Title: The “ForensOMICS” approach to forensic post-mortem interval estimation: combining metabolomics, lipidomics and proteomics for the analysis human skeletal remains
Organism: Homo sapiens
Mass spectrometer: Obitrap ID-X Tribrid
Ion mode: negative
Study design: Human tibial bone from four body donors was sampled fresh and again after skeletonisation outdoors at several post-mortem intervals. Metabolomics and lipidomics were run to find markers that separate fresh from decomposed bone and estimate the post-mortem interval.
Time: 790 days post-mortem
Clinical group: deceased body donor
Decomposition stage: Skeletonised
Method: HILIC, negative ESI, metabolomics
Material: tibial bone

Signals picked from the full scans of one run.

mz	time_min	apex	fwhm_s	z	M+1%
648.368	2.92	8.6e4	15	-	-
567.086	2.92	8.1e4	5	1	44
547.179	2.92	7.4e4	7	-	-
633.340	2.92	7.1e4	14	-	-
366.224	2.92	4.7e4	7	-	-
894.646	2.92	3.4e4	7	1	89
479.192	2.92	3.4e4	6	-	-
606.544	2.92	2.7e4	2	-	-
396.889	2.92	2.6e4	18	-	-
919.402	2.92	2.3e4	5	-	-
387.284	2.93	6.6e4	5	-	-
583.213	2.93	4.7e4	17	1	41
512.983	2.93	3.7e4	14	-	-
366.086	2.93	3.6e4	18	-	-
544.947	2.93	3.5e4	16	-	-
385.305	2.93	3.3e4	4	-	-
464.833	2.93	3.2e4	14	-	-
501.144	2.93	3.1e4	9	-	-
438.287	2.94	7.3e4	13	-	-
496.373	2.94	5.8e4	6	1	40
496.971	2.94	5.7e4	8	-	-
881.170	2.94	4.9e4	7	-	-
836.166	2.94	4.5e4	6	-	-
532.928	2.94	4.2e4	14	-	-
479.318	2.94	4.0e4	6	-	-
579.458	2.94	3.7e4	8	-	-
513.362	2.94	3.6e4	5	-	-
541.372	2.94	3.4e4	5	-	-
534.925	2.94	3.1e4	7	-	-
581.425	2.94	2.8e4	7	-	-
447.135	2.94	2.6e4	10	-	-
873.139	2.94	2.5e4	3	-	-
510.986	2.95	3.3e4	12	-	-
586.324	2.95	3.3e4	16	-	-
390.901	2.95	3.2e4	18	-	-
546.945	2.95	2.7e4	17	-	-
486.345	2.95	2.5e4	5	-	-
515.314	2.95	2.4e4	4	-	-
414.078	2.95	2.3e4	9	-	-
417.284	2.96	2.8e4	8	-	-
